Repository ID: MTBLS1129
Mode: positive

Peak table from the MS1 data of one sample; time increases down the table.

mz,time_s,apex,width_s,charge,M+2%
773.717,245,1.1e4,2,-,-
520.824,245,1.0e4,2,3,-
522.645,245,9.6e3,2,-,-
772.973,245,9.4e3,2,2,-
622.184,245,8.9e3,2,-,-
623.359,245,8.5e3,2,1,-
528.659,245,8.1e3,2,-,-
623.758,245,8.0e3,2,-,-
518.155,245,7.9e3,2,-,-
618.381,245,7.2e3,1,-,-
520.167,245,7.0e3,2,3,-
522.480,245,5.9e3,2,3,-
518.983,245,5.5e3,1,-,-
626.561,245,5.4e3,2,-,-
521.327,245,5.0e3,2,-,-
618.958,245,4.8e3,2,-,-
517.503,245,4.3e3,1,-,-
629.198,245,2.7e4,2,-,-
783.478,245,2.4e4,2,2,-
782.237,245,2.4e4,2,2,-
631.183,245,2.4e4,2,-,-
630.789,245,2.3e4,2,-,-
782.488,245,2.3e4,2,-,-
629.802,245,2.2e4,2,-,-
529.159,245,2.2e4,2,-,-
528.330,245,2.0e4,2,-,-
528.161,245,1.6e4,2,3,-
783.228,245,1.5e4,2,2,-
528.988,245,1.4e4,2,-,-
527.509,245,1.3e4,2,-,-
626.983,245,1.2e4,1,-,-
625.990,245,1.2e4,2,-,-
784.719,245,1.1e4,2,-,-
525.494,245,1.1e4,1,-,-
626.193,245,1.1e4,2,-,-
631.782,245,1.1e4,2,-,-
530.155,245,9.9e3,2,-,-
784.967,245,9.4e3,2,-,-
529.985,245,9.1e3,2,-,-
527.671,245,8.9e3,2,-,-
632.162,245,8.7e3,2,-,-
629.997,245,8.7e3,2,-,-
525.323,245,8.2e3,2,3,-
526.319,245,7.7e3,2,-,-
632.563,245,7.3e3,2,-,-
627.186,245,7.1e3,1,-,-
635.567,245,6.6e3,2,-,-
517.990,245,5.5e3,1,3,-
520.655,245,5.5e3,2,-,-
635.366,245,5.4e3,2,-,-
632.764,245,5.2e3,2,-,-
627.960,245,4.9e3,1,-,-
640.391,245,2.8e4,2,-,-
638.003,245,2.7e4,2,-,-
536.498,245,2.5e4,2,-,-
639.597,245,2.5e4,2,-,-
639.990,245,2.4e4,2,-,-
638.606,245,2.3e4,2,-,-
794.481,245,2.3e4,2,2,-
793.494,245,2.2e4,2,-,-
535.502,245,1.8e4,2,3,-
794.233,245,1.6e4,2,2,-
536.327,245,1.6e4,2,3,-
792.996,245,1.4e4,2,-,-
535.011,245,1.3e4,2,-,-
536.010,245,1.2e4,1,-,-
640.590,245,1.2e4,2,-,-
635.785,245,1.0e4,2,-,-
532.665,245,1.0e4,2,3,-
532.010,245,8.6e3,1,-,-
639.794,245,8.5e3,2,-,-
795.476,245,8.5e3,2,-,-
536.828,245,8.4e3,1,-,-
533.824,245,6.4e3,2,-,-
633.366,245,5.9e3,2,-,-
634.366,245,5.6e3,2,-,-
626.761,245,5.1e3,2,-,-
788.988,245,4.9e3,2,-,-
642.971,245,4.9e3,1,-,-
640.188,246,3.1e4,2,-,-
535.665,246,2.7e4,3,-,-
793.245,246,2.7e4,2,2,-
543.831,246,2.6e4,2,3,-
648.399,246,2.5e4,2,-,-
634.795,246,1.3e4,2,-,-
543.338,246,1.2e4,2,-,-
534.840,246,1.2e4,2,-,-
537.155,246,1.1e4,2,-,-
643.801,246,1.1e4,2,-,-
644.593,246,1.0e4,1,-,-
539.516,246,9.8e3,2,-,-
544.829,246,9.6e3,2,-,-
641.184,246,9.5e3,2,-,-
533.657,246,9.5e3,2,-,-
537.323,246,9.1e3,2,-,-
640.969,246,9.0e3,2,-,-
643.401,246,8.3e3,1,-,-
644.391,246,7.9e3,1,-,-
641.368,246,7.6e3,2,-,-
539.168,246,7.3e3,2,-,-
